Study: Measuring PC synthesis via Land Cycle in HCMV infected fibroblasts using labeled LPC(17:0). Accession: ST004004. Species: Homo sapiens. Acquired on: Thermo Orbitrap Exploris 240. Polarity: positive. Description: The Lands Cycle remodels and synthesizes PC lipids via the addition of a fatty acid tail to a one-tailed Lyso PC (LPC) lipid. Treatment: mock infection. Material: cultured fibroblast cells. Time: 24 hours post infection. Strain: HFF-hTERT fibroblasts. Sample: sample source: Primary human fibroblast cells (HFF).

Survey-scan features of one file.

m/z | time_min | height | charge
484.6352 | 1.40 | 5.3e4 | -
658.5109 | 1.41 | 9.0e4 | -
662.5181 | 1.41 | 8.6e4 | -
716.4690 | 1.41 | 7.9e4 | -
718.4661 | 1.41 | 7.6e4 | -
660.5081 | 1.41 | 7.5e4 | -
1068.2152 | 1.41 | 7.4e4 | -
542.5938 | 1.41 | 6.2e4 | -
754.7062 | 1.43 | 1.4e5 | -
661.5193 | 1.43 | 7.4e4 | -
1070.2123 | 1.43 | 7.2e4 | -
906.3461 | 1.43 | 6.6e4 | -
1066.2184 | 1.43 | 5.3e4 | -
606.5693 | 1.44 | 3.5e5 | -
762.6198 | 1.44 | 2.5e5 | -
418.2588 | 1.44 | 1.1e5 | -
955.3557 | 1.44 | 8.5e4 | -
663.5162 | 1.44 | 7.9e4 | -
945.9261 | 1.44 | 7.3e4 | -
768.6111 | 1.44 | 6.2e4 | -
662.5053 | 1.44 | 6.1e4 | -
906.2576 | 1.44 | 5.5e4 | -
1064.2197 | 1.44 | 5.4e4 | -
777.4861 | 1.45 | 5.5e5 | 1
772.5307 | 1.45 | 4.4e5 | -
778.4473 | 1.45 | 4.2e5 | 1
664.5277 | 1.45 | 3.5e5 | -
840.3997 | 1.45 | 3.3e5 | -
1312.0584 | 1.45 | 2.9e5 | -
765.5782 | 1.45 | 2.9e5 | -
773.4920 | 1.45 | 2.6e5 | -
1296.1568 | 1.45 | 2.4e5 | -
776.5249 | 1.45 | 2.1e5 | -
1018.2697 | 1.45 | 2.0e5 | -
1291.2010 | 1.45 | 1.9e5 | -
759.6617 | 1.45 | 1.9e5 | -
776.4504 | 1.45 | 1.3e5 | -
812.4191 | 1.45 | 1.2e5 | -
254.8236 | 1.45 | 1.1e5 | -
728.4771 | 1.45 | 1.0e5 | -
964.3052 | 1.45 | 9.9e4 | -
814.4163 | 1.45 | 9.3e4 | -
1311.0967 | 1.45 | 7.7e4 | -
667.5233 | 1.45 | 7.4e4 | -
1297.1178 | 1.45 | 7.3e4 | -
1070.2377 | 1.45 | 7.3e4 | -
1270.4182 | 1.45 | 7.1e4 | -
748.7150 | 1.45 | 6.6e4 | -
663.5287 | 1.45 | 6.3e4 | -
602.5495 | 1.45 | 6.2e4 | -
664.5155 | 1.45 | 6.1e4 | -
954.3571 | 1.45 | 5.5e4 | -
1294.6773 | 1.45 | 5.5e4 | -
314.7793 | 1.45 | 5.5e4 | -
785.4739 | 1.45 | 5.4e4 | -
960.3112 | 1.47 | 3.6e5 | -
548.6108 | 1.47 | 3.1e5 | -
668.5218 | 1.47 | 2.7e5 | -
490.6522 | 1.47 | 2.6e5 | -
488.6551 | 1.47 | 2.6e5 | -
760.6228 | 1.47 | 2.3e5 | -
1301.1120 | 1.47 | 2.0e5 | -
1288.2431 | 1.47 | 1.9e5 | -
1307.1031 | 1.47 | 1.7e5 | -
492.6493 | 1.47 | 1.6e5 | -
753.4619 | 1.47 | 1.6e5 | 1
758.6259 | 1.47 | 1.3e5 | -
761.6586 | 1.47 | 1.1e5 | -
750.7121 | 1.47 | 1.0e5 | -
1061.8425 | 1.47 | 9.4e4 | -
544.6166 | 1.47 | 9.3e4 | -
1364.0259 | 1.47 | 8.8e4 | -
747.7542 | 1.47 | 8.5e4 | -
843.3949 | 1.47 | 8.4e4 | -
751.4653 | 1.47 | 8.4e4 | -
946.4067 | 1.47 | 7.5e4 | -
1059.3653 | 1.47 | 7.4e4 | -
476.3064 | 1.47 | 7.0e4 | -
948.8839 | 1.47 | 6.8e4 | 1
1266.4242 | 1.47 | 6.7e4 | -
766.5393 | 1.47 | 6.3e4 | -
751.7476 | 1.47 | 5.2e4 | -
432.6936 | 1.48 | 2.5e5 | -
755.6675 | 1.48 | 2.2e5 | -
757.6645 | 1.48 | 2.0e5 | -
763.5812 | 1.48 | 1.8e5 | -
1281.2904 | 1.48 | 1.6e5 | -
752.7090 | 1.48 | 1.6e5 | -
753.6704 | 1.48 | 1.1e5 | -
1282.3260 | 1.48 | 1.0e5 | -
778.5217 | 1.48 | 1.0e5 | -
846.3910 | 1.48 | 9.0e4 | -
1274.3378 | 1.48 | 8.5e4 | -
870.3773 | 1.48 | 8.4e4 | -
809.4239 | 1.48 | 7.5e4 | -
693.5068 | 1.48 | 7.3e4 | -
743.7598 | 1.48 | 6.3e4 | -
660.5334 | 1.48 | 6.0e4 | -
761.5844 | 1.48 | 6.0e4 | -
608.3849 | 1.48 | 6.0e4 | -
